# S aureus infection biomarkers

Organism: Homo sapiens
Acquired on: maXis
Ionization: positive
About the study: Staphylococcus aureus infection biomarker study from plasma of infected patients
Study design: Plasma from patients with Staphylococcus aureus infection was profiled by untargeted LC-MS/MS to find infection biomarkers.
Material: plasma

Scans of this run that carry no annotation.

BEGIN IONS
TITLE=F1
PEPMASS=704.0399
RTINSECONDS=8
644.015 100
602.017 15
645.005 9
268.072 5
296.964 5
END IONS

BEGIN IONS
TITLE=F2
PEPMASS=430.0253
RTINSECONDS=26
196.035 100
372.066 49
221.003 24
373.069 8
197.039 8
191.038 7
135.003 6
END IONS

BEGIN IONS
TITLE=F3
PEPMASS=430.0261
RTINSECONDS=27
196.035 100
372.067 43
221.002 34
373.070 11
135.004 7
197.038 5
116.994 5
104.992 4
191.042 4
END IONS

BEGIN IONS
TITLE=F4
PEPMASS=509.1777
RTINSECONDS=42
182.082 100
152.071 28
183.085 18
110.060 9
108.047 9
184.094 5
140.070 4
END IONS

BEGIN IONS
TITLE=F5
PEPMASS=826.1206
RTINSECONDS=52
622.029 100
188.070 46
623.034 15
205.099 11
189.073 6
END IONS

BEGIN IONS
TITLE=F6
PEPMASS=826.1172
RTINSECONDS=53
622.030 100
188.071 46
623.032 12
205.097 10
189.074 6
END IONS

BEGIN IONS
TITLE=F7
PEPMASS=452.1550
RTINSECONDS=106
215.071 100
391.103 32
187.038 31
216.070 15
197.062 9
392.104 7
188.037 7
198.067 4
END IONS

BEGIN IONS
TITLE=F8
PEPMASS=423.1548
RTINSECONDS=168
233.080 100
171.046 45
144.044 44
187.041 29
363.162 23
215.072 20
186.054 20
421.166 17
247.109 16
187.075 15
234.083 13
159.082 12
159.046 11
331.215 8
172.046 5
197.059 5
313.208 5
173.047 5
END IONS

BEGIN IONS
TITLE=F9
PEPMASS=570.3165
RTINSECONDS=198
570.316 100
241.083 41
227.070 12
242.089 10
340.130 9
213.090 8
202.049 8
240.078 8
156.089 8
151.983 7
357.130 7
247.076 6
286.081 6
296.141 6
537.107 6
212.081 5
228.074 5
213.065 5
END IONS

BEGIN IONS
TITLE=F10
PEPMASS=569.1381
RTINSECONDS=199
241.084 100
242.090 32
227.069 30
213.088 26
340.128 22
240.076 21
202.050 20
156.089 20
212.081 17
247.075 17
296.138 17
357.131 17
151.983 15
286.081 13
537.110 13
228.076 13
144.044 12
187.053 10
END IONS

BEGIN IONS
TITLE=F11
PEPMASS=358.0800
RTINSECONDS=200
144.045 100
160.043 72
114.037 60
202.051 45
177.033 30
122.027 20
178.000 12
197.072 10
131.044 9
130.050 9
203.055 9
217.063 8
259.063 7
235.021 7
161.045 7
200.036 7
145.051 6
131.993 6
END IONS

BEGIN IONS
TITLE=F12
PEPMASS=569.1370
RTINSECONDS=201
241.087 100
227.070 36
213.088 35
340.127 34
242.091 32
156.089 30
247.073 28
202.049 26
151.983 23
240.078 23
212.080 22
296.138 22
537.110 21
286.080 17
228.078 16
357.130 16
144.045 14
392.128 14
END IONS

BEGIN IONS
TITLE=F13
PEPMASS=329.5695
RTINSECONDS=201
144.045 100
114.038 53
160.043 51
202.049 48
120.011 18
177.032 17
151.984 16
145.049 13
122.028 13
217.066 10
197.073 9
161.043 8
115.041 7
213.066 6
241.034 6
174.057 6
169.077 5
228.079 5
END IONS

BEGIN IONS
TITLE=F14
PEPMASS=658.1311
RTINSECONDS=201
241.032 100
259.068 50
202.051 45
160.044 38
151.984 32
217.064 30
418.107 25
499.094 25
177.033 21
380.094 13
298.051 13
195.026 13
179.048 12
303.042 11
231.077 10
114.036 9
242.034 9
260.074 8
END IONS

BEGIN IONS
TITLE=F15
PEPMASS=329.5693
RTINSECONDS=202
144.044 100
114.038 65
160.042 46
202.050 41
122.027 19
120.012 17
151.984 17
177.033 16
145.048 11
213.068 9
197.073 8
161.043 7
142.033 5
115.040 5
87.026 5
228.077 5
241.031 5
203.053 5
END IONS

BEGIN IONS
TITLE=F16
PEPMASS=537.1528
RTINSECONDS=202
174.059 100
191.085 87
171.045 72
361.120 15
128.053 12
172.048 8
175.061 8
192.088 7
193.081 4
END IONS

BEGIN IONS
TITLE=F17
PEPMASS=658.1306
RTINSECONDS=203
241.032 100
160.045 42
259.068 35
151.984 31
202.051 26
177.034 24
217.063 21
499.095 13
418.106 12
303.041 12
378.080 11
231.076 11
195.026 10
380.096 10
242.036 10
298.048 9
179.045 8
243.027 7
END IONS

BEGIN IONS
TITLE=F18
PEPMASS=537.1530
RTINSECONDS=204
174.059 100
191.085 77
171.044 69
128.053 13
361.122 11
192.087 10
175.061 9
172.048 7
176.055 5
188.071 4
END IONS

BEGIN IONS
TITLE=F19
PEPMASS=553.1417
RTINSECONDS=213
144.044 100
270.086 73
269.079 67
341.137 42
186.055 42
521.116 38
151.983 32
226.097 32
228.077 29
227.069 27
368.124 27
324.133 26
243.077 26
400.096 25
358.085 20
188.071 18
306.125 18
160.043 16
END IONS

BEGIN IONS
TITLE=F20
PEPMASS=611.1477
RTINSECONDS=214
144.044 100
269.081 78
270.088 67
521.119 49
368.123 48
186.055 45
226.098 45
243.078 40
324.134 36
341.134 36
160.043 29
151.984 28
400.096 27
131.044 25
402.117 24
358.085 22
306.125 21
228.076 20
END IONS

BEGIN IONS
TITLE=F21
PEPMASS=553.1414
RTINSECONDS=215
144.044 100
269.080 63
270.087 62
186.055 38
151.983 36
341.138 32
227.069 30
228.077 28
521.115 27
226.097 26
243.077 23
368.122 20
358.086 20
324.135 19
400.095 17
306.124 15
188.070 15
282.123 13
END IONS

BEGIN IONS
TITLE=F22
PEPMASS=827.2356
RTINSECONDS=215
392.127 100
174.059 45
160.043 22
393.130 20
436.116 17
219.076 15
346.123 11
202.051 9
260.103 7
128.052 7
175.060 5
437.117 4
394.128 4
END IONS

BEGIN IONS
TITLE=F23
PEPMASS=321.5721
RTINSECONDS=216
144.045 100
160.043 32
114.038 27
186.055 15
145.048 10
120.012 8
151.984 6
228.077 6
122.027 6
245.038 4
END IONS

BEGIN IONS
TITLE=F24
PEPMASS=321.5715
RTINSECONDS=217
144.044 100
114.037 33
160.043 30
186.055 13
145.048 9
120.011 8
228.077 7
151.984 6
116.049 5
122.028 4
END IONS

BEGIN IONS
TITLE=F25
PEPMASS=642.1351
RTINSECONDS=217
241.031 100
186.055 77
243.077 64
160.043 63
144.044 49
215.082 33
402.112 33
151.984 30
287.048 22
243.027 11
244.079 10
187.056 10
195.026 9
483.094 9
403.115 9
122.028 8
242.033 8
114.038 8
END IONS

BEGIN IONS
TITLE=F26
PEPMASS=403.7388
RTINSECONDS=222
187.039 100
215.070 98
197.059 22
216.074 16
188.041 10
185.061 7
251.077 6
131.047 6
240.111 5
233.066 4
END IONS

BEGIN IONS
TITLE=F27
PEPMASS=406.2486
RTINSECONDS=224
187.040 100
215.070 91
197.059 20
216.075 13
171.042 11
188.042 8
200.038 6
131.050 6
228.070 6
174.057 5
END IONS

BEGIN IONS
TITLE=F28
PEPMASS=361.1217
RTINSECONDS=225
171.044 100
174.059 59
128.054 36
100.041 16
200.040 14
172.045 12
160.044 11
146.064 10
144.050 9
191.085 8
141.102 8
130.050 7
173.048 6
154.032 5
128.035 5
114.040 5
129.059 4
143.052 4
END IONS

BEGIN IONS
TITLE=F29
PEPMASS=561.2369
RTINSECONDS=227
199.075 100
171.044 21
200.079 17
256.097 16
300.068 5
283.110 5
181.065 4
415.135 4
END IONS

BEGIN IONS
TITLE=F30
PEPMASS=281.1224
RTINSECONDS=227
171.044 100
199.075 20
143.050 20
115.055 18
172.047 15
181.065 10
200.036 6
114.038 4
160.042 4
200.079 4
END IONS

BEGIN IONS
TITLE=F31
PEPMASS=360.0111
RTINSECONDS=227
171.045 100
174.059 62
128.052 29
172.045 12
115.051 11
100.042 8
144.039 7
143.048 7
217.059 7
200.035 6
175.063 5
160.040 5
189.067 5
END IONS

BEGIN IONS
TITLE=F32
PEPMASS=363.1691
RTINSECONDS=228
171.045 100
174.060 67
128.053 34
200.034 16
146.065 13
172.048 12
141.101 10
189.072 10
160.047 8
144.041 8
176.057 8
100.038 7
199.073 5
129.052 5
217.063 5
115.054 4
END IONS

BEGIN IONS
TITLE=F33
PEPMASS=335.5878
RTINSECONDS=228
144.044 100
160.043 73
114.038 45
186.054 19
333.068 17
287.050 16
255.112 15
116.034 13
270.084 13
145.043 10
240.097 9
161.045 9
146.058 9
151.985 9
120.011 8
199.090 7
228.073 7
113.007 7
END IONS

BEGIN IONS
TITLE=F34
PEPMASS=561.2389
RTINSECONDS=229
199.076 100
200.082 21
171.045 17
256.098 16
333.060 9
317.040 8
181.060 7
257.099 5
300.042 4
172.042 4
END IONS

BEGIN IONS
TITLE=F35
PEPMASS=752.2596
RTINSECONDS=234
376.130 100
174.058 90
160.043 46
420.120 24
377.132 21
128.054 18
203.079 16
144.045 12
244.106 11
186.055 11
330.120 10
378.129 8
402.107 7
175.061 7
421.125 6
301.120 6
283.104 5
END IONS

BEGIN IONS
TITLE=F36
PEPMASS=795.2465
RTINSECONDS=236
376.132 100
174.059 80
160.043 37
377.135 23
420.122 18
128.053 12
186.055 12
330.128 11
203.082 11
244.108 11
144.044 10
175.062 7
378.132 6
421.123 5
END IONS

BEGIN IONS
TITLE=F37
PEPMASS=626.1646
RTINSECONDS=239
623.031 100
624.037 39
318.063 27
336.074 25
541.007 16
160.044 13
259.055 12
622.033 11
202.049 11
478.992 8
300.058 8
542.008 7
217.066 6
319.065 5
375.088 5
114.038 5
559.024 5
337.080 4
END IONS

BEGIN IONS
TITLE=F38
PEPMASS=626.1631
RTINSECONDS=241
623.032 100
624.035 40
541.007 17
622.028 9
477.992 7
540.012 6
559.019 4
END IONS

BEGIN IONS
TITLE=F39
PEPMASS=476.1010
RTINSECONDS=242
300.068 100
199.077 32
301.068 10
272.034 8
302.076 7
282.070 7
200.083 6
160.045 6
254.062 5
181.068 5
144.045 5
186.054 4
167.022 4
END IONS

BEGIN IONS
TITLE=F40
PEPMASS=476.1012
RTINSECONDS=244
300.069 100
199.075 35
301.072 19
272.036 11
160.044 9
226.034 8
254.063 7
171.043 7
282.060 7
114.040 6
227.042 5
200.080 5
199.028 4
END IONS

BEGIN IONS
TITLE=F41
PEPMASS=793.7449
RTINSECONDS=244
213.087 100
284.123 42
183.149 39
339.207 31
514.171 28
211.144 25
185.090 22
443.136 19
764.426 19
214.092 16
231.056 15
228.175 13
185.056 12
230.114 12
763.940 11
256.128 11
285.129 10
763.902 10
END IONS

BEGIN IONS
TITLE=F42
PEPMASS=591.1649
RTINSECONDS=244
199.075 100
300.067 87
171.044 41
301.073 22
200.080 21
181.063 11
172.044 8
282.064 8
226.028 6
285.120 6
476.110 5
144.044 5
184.041 4
318.055 4
END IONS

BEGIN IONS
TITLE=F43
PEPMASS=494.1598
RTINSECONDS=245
144.046 100
160.044 84
186.056 54
287.049 41
228.077 23
114.039 21
402.112 19
317.114 17
243.077 15
145.050 15
245.039 11
288.050 10
161.045 9
270.089 8
215.086 8
187.060 7
243.024 6
172.044 6
END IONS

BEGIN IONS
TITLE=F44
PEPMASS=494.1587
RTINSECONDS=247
144.043 100
160.041 79
287.043 32
186.055 24
114.036 22
402.110 17
228.072 15
243.077 11
172.045 9
227.061 8
288.050 8
145.047 7
245.034 7
243.030 7
317.112 6
215.078 6
162.039 5
318.112 5
END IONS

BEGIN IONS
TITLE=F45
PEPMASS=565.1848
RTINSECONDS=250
199.076 100
171.045 22
200.079 13
181.066 5
END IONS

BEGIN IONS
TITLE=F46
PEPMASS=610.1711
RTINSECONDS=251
318.065 100
144.043 67
160.043 53
336.074 47
186.057 44
199.074 39
402.108 30
287.052 26
270.087 24
171.043 17
159.032 17
319.069 17
114.038 15
228.077 14
337.067 14
578.152 13
145.050 12
560.128 12
END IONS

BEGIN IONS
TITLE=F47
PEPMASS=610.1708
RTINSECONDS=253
318.065 100
336.072 95
144.045 90
160.044 56
186.056 46
300.052 37
114.037 28
270.088 27
319.069 26
337.079 24
228.076 21
578.140 21
287.051 20
199.072 17
204.052 15
274.090 13
172.041 12
301.060 12
END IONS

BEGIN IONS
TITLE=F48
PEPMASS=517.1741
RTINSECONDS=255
186.055 100
160.044 76
116.071 75
144.045 62
243.077 45
114.036 25
287.047 22
215.083 19
244.076 12
402.109 10
117.073 10
187.055 8
245.042 7
145.049 7
172.076 6
270.083 6
161.045 5
204.066 5
END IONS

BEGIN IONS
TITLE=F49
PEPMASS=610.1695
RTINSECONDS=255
318.064 100
336.075 77
144.045 55
300.055 45
160.045 36
186.055 23
114.037 19
287.049 19
560.132 15
337.077 15
228.077 12
319.070 10
578.148 10
226.056 10
274.088 9
172.044 9
402.114 8
338.073 8
END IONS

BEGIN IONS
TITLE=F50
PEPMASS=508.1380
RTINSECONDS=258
160.043 100
202.050 42
259.055 41
217.064 38
144.045 32
114.038 20
213.066 20
303.043 15
148.059 13
228.076 12
200.037 11
242.093 10
197.072 10
161.045 9
285.035 9
241.059 8
245.040 8
260.058 8
END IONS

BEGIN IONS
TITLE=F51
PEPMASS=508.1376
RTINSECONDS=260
160.044 100
144.045 41
259.053 39
217.063 35
202.051 31
114.037 29
148.061 17
172.043 12
242.094 12
228.075 12
303.043 11
213.066 11
161.051 10
285.031 10
260.061 10
162.039 10
227.070 8
197.067 8
END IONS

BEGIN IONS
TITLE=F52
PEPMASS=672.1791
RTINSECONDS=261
271.075 100
208.044 85
182.030 66
160.041 32
254.048 31
402.115 23
186.054 22
225.069 21
144.045 19
243.078 19
140.018 18
287.047 12
272.083 11
215.080 10
166.034 8
414.055 8
472.118 6
365.070 6
END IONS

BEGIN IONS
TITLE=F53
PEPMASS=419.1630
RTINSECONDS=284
215.070 100
187.040 86
197.058 17
216.072 15
144.045 12
174.058 6
131.049 6
188.041 6
187.074 5
128.052 5
END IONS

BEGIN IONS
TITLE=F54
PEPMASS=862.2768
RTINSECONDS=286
199.075 100
314.084 93
160.043 75
434.136 39
402.111 30
315.087 18
186.054 17
200.079 14
275.103 13
144.044 11
171.043 10
232.064 7
287.048 7
403.113 7
435.139 7
161.047 5
316.084 4
END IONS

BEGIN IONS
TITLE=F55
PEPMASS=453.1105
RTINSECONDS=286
160.044 100
144.044 80
277.052 74
378.139 66
372.088 30
358.073 25
186.055 23
114.036 23
252.052 21
380.096 20
354.074 18
317.045 18
287.049 17
228.074 16
394.068 14
145.049 13
259.046 13
243.075 12
END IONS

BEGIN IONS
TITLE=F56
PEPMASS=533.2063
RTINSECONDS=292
160.042 100
144.045 50
186.056 43
243.077 25
287.049 21
114.037 21
215.083 19
241.030 14
161.046 11
187.055 9
244.080 9
402.112 9
145.048 8
228.074 8
357.270 5
188.065 5
149.131 5
116.034 5
END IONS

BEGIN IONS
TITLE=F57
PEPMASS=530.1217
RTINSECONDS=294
160.042 100
144.046 31
241.031 23
114.038 23
186.053 20
202.049 17
243.076 11
151.984 10
259.057 9
287.048 9
228.076 9
162.039 7
217.064 7
161.047 7
215.086 7
177.035 6
243.028 5
402.105 5
END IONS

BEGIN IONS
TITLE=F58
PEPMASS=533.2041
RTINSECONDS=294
160.042 100
186.054 31
144.045 31
114.037 27
161.044 14
151.983 12
243.072 12
217.063 11
215.081 9
179.051 8
241.036 8
202.050 7
243.026 7
203.059 7
259.065 6
228.080 6
145.048 6
303.049 6
END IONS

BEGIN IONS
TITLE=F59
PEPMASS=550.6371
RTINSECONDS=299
160.043 100
186.058 42
243.077 34
298.051 26
144.046 22
114.038 19
177.034 19
184.075 15
402.110 13
287.050 12
130.054 11
228.076 10
215.082 9
235.021 8
244.080 8
369.127 8
162.041 8
298.007 7
END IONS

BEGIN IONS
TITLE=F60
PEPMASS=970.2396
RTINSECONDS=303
779.182 100
521.114 97
160.042 62
537.109 49
780.180 49
243.077 31
553.137 28
259.072 27
402.112 26
522.119 26
341.137 24
569.141 23
241.084 21
781.181 17
270.088 16
538.114 16
761.174 15
418.105 15
END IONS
